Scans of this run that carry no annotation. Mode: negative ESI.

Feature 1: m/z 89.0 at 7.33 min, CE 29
```
  59.0  0.01
  88.8  1.00
```

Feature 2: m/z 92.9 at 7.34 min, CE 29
```
  72.0  0.01
  92.8  1.00
```

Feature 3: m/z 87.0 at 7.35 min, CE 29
```
  85.7  0.06
  86.8  1.00
```

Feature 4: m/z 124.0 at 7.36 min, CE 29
```
  60.0  0.05
  61.7  1.00
  78.2  0.03
  79.5  0.95
  81.8  0.03
  90.9  0.02
  92.9  0.05
  95.1  0.03
  96.7  0.03
  102.9  0.02
  103.9  0.07
  104.9  0.18
  106.0  0.04
  124.0  0.83
```

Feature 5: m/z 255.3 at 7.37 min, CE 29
```
  97.1  0.02
  124.8  0.05
  172.1  0.02
  193.7  0.06
  211.0  0.06
  212.2  0.02
  219.1  0.01
  223.1  0.03
  225.1  0.12
  229.2  0.02
  232.6  0.05
  233.7  0.06
  237.0  0.10
  238.2  0.03
  240.9  0.01
  241.9  0.07
  242.9  0.15
  245.0  0.05
  255.2  1.00
```

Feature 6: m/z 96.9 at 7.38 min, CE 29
```
  52.8  0.03
  96.8  1.00
```

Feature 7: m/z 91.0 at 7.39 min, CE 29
```
  88.9  0.01
  90.7  1.00
```

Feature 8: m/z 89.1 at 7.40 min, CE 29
```
  75.9  0.01
  88.8  1.00
```

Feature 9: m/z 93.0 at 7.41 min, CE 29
```
  58.9  0.01
  71.9  0.01
  92.7  1.00
```

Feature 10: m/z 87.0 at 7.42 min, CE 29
```
  86.7  1.00
```

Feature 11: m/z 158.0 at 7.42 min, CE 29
```
  94.0  0.01
  96.9  0.01
  111.2  0.04
  111.9  0.06
  112.8  0.04
  128.8  0.01
  139.0  0.03
  139.8  0.01
  158.1  1.00
```

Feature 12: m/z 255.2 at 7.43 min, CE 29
```
  133.9  0.02
  137.0  0.02
  164.9  0.02
  170.9  0.06
  182.8  0.04
  184.0  0.05
  191.9  0.06
  193.2  0.05
  195.3  0.04
  211.1  0.07
  218.8  0.08
  222.1  0.02
  225.1  0.01
  228.3  0.06
  230.0  0.07
  236.1  0.02
  237.3  0.40
  238.2  0.02
  240.8  0.36
  241.9  0.66
  242.9  0.10
  244.8  0.10
  245.7  0.13
  255.3  1.00
```

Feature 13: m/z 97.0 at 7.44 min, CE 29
```
  52.7  0.03
  96.8  1.00
```

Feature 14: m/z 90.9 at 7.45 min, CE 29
```
  89.9  0.06
  90.9  1.00
```

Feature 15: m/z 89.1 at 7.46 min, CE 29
```
  87.9  0.05
  88.7  1.00
```

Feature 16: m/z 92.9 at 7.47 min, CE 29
```
  91.9  0.09
  92.8  1.00
```

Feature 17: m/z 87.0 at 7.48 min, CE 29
```
  85.7  0.05
  86.7  1.00
```

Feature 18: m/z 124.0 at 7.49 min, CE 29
```
  59.8  0.02
  61.8  1.00
  79.3  0.27
  79.9  0.48
  91.9  0.05
  92.8  0.06
  103.7  0.08
  104.9  0.15
  105.9  0.04
  123.9  0.72
```

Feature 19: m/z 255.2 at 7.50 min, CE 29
```
  89.0  0.02
  193.2  0.04
  194.4  0.03
  197.2  0.02
  199.1  0.03
  211.2  0.05
  212.5  0.03
  218.9  0.04
  225.2  0.05
  228.9  0.02
  232.5  0.02
  234.1  0.03
  235.0  0.10
  237.1  0.08
  238.0  0.17
  239.4  0.03
  240.9  0.09
  241.7  0.21
  244.9  0.03
  246.8  0.03
  255.3  1.00
```

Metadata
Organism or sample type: Nicotiana tabacum
Material: leaf
Strain: White Burley
Method: LC-MS negative ion mode, Thermo LTQ
Project: M-CMV infected Nicotiana tabacum
Accession: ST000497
